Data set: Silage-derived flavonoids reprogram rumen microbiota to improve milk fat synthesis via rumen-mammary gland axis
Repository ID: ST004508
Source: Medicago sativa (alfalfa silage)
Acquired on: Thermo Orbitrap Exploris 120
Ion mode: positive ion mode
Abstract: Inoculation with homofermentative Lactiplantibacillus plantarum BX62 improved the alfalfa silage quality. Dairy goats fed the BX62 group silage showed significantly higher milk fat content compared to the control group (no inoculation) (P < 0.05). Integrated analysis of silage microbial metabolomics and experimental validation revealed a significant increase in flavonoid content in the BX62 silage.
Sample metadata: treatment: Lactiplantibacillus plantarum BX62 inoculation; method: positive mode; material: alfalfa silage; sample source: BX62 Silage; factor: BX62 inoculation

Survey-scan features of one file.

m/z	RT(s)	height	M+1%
363.3105	292	2.0e6	-
385.2926	292	1.9e6	-
679.3694	292	1.7e6	43
485.2893	292	1.6e6	-
502.3163	292	1.6e6	-
434.3230	292	6.5e6	29
333.2399	292	5.6e6	24
846.6508	292	4.9e6	55
829.6244	292	3.9e6	48
457.3999	292	3.5e6	28
247.2417	292	2.4e6	-
356.3157	292	2.3e6	-
442.3537	292	1.7e6	-
380.3367	292	1.6e6	-
109.1009	292	1.3e6	-
833.3920	292	1.2e6	-
243.2105	293	5.6e6	19
381.2991	293	4.5e6	23
370.3317	293	4.4e6	24
456.3689	293	2.5e6	-
466.3503	293	2.5e6	43
144.1017	293	2.4e6	-
440.3737	293	2.3e6	-
948.7192	293	2.2e6	47
851.6065	293	2.2e6	57
211.1691	293	1.6e6	-
439.3219	293	1.6e6	-
474.8627	293	1.4e6	-
251.2003	293	1.4e6	-
400.3057	293	5.0e6	29
517.3847	293	2.4e6	56
513.4149	293	1.6e6	40
415.2823	293	1.6e6	34
931.6922	293	1.3e6	51
225.1847	293	1.3e6	-
1097.4915	293	2.6e6	81
348.2890	293	1.7e6	-
438.3209	293	1.7e6	-
403.2821	293	1.6e6	-
425.3258	293	1.3e6	-
